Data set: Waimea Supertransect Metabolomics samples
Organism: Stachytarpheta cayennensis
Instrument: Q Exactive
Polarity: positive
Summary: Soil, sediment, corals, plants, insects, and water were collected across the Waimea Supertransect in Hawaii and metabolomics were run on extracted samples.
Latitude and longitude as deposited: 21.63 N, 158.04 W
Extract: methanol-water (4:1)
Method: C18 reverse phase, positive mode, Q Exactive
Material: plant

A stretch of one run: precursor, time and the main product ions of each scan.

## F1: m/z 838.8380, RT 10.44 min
90.977	354
158.964	505
226.951	999
294.940	42
362.926	242
430.913	140

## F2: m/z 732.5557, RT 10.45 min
145.102	31
147.081	38
161.097	37
161.133	77
185.133	45
189.128	57
203.143	162
213.127	146
231.138	999

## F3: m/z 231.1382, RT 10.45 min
87.978	36
119.086	59
133.079	31
143.086	62
147.081	44
148.087	50
149.081	73
157.101	45
159.118	47
160.126	42
161.096	52
161.133	97
174.104	56
175.112	152
184.890	57
185.132	86
189.114	83
189.128	63
190.110	52
198.105	37
203.144	148
213.128	166
216.115	41
231.141	999

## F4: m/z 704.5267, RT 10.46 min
90.977	135
110.086	31
131.086	49
136.073	31
158.964	100
161.133	91
185.133	63
189.128	71
203.143	147
213.128	137
226.952	206
227.955	30
228.957	70
231.138	999
261.323	37
318.190	32
364.930	39
454.797	35
696.408	34

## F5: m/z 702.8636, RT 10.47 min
90.977	411
158.964	525
226.951	999
362.926	148
430.912	38

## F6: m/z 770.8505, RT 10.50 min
90.977	414
158.964	505
226.951	999
294.941	31
362.926	179
430.914	77

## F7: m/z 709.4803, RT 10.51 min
85.910	41
200.953	53
253.120	699
381.367	43
479.350	684
491.827	57
520.378	63
709.479	999

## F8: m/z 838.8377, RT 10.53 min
90.977	301
158.964	507
226.951	999
362.927	179
430.914	131

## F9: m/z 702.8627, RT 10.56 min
90.977	415
158.964	523
226.951	999
294.939	48
362.926	159
430.913	43

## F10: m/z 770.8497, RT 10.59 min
90.977	439
158.964	604
226.951	999
294.940	39
362.926	172
430.915	80

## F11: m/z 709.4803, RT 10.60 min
253.120	330
479.350	999
520.379	38
709.481	499

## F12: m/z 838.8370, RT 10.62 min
90.977	348
158.964	483
226.951	999
294.939	39
362.926	236
430.914	137

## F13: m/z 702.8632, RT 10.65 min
90.977	461
158.964	577
226.951	999
294.939	45
362.926	155

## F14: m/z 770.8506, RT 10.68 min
90.977	378
158.964	572
226.951	999
294.939	33
362.927	160
430.913	73

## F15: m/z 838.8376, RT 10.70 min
90.977	336
158.964	468
226.951	999
294.938	46
362.925	217
430.914	142

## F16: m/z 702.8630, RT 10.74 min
90.977	399
158.964	553
226.951	999
294.938	42
362.926	159
430.914	42

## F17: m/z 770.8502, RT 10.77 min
90.977	435
158.964	563
226.951	999
294.939	43
362.926	154
430.914	75

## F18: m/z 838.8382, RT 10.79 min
90.977	350
158.964	470
226.951	999
294.939	37
362.926	207
430.914	146

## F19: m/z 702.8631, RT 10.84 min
90.977	406
158.964	527
226.951	999
231.137	54
294.940	35
362.926	160
430.914	34

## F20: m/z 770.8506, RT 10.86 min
90.977	381
158.964	513
226.951	999
294.937	30
362.926	163
430.914	82

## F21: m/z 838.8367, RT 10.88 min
90.977	349
158.964	514
226.951	999
294.940	44
362.927	206
430.914	172

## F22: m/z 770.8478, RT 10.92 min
90.977	384
158.964	481
226.951	999
294.939	44
362.927	149
430.913	73

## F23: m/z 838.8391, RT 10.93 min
90.977	303
158.964	527
226.928	47
226.951	999
294.938	42
362.927	191
430.913	143

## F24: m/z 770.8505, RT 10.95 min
90.977	386
158.964	506
226.951	999
294.940	35
362.927	190
430.915	68

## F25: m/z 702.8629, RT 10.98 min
90.977	444
158.964	572
226.951	999
231.138	30
294.940	52
362.926	182
430.913	37

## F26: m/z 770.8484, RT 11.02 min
90.977	391
158.964	526
226.951	999
362.927	133
430.915	55

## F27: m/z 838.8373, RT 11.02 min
90.977	342
158.964	459
226.951	999
294.937	30
362.926	188
430.912	147

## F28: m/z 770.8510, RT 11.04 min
90.977	405
158.964	540
226.951	999
362.926	165
430.915	83

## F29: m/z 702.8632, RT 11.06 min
90.977	422
158.964	555
226.951	999
294.940	43
362.926	137
430.914	45

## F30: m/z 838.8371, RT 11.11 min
90.977	333
158.964	506
226.951	999
362.926	162
430.915	131

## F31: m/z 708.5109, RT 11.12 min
99.942	41
200.952	51
327.079	151
346.791	46
368.953	61
383.140	352
439.203	556
495.266	999
501.439	53
551.330	537
607.391	566
663.453	408
684.534	55
688.151	47

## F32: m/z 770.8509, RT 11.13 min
90.977	408
158.964	500
226.951	999
294.939	45
362.926	180
430.912	34

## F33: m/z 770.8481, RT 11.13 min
90.977	334
158.964	506
226.951	999
294.939	59
362.927	143
430.913	64

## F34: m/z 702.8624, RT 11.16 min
90.977	440
158.964	551
226.951	999
294.939	34
362.926	158
430.914	39

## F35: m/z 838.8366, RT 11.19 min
90.977	306
158.964	506
226.951	999
362.926	226
430.911	138

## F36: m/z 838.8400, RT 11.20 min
90.977	338
158.964	499
226.951	999
294.939	62
362.926	206
430.914	144
614.160	34

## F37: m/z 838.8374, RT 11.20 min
90.977	345
158.964	540
226.951	999
362.926	185
430.913	110

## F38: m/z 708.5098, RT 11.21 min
200.951	52
226.952	57
296.310	54
312.335	50
327.078	129
352.952	53
383.144	239
383.191	48
439.201	488
458.995	52
495.265	999
551.330	376
607.391	480
624.913	58
663.452	386

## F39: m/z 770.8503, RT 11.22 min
90.977	386
158.964	515
226.951	999
294.940	38
362.926	201
430.912	77

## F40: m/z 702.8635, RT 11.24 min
90.977	443
158.964	551
226.951	999
294.938	39
362.927	142
430.913	35
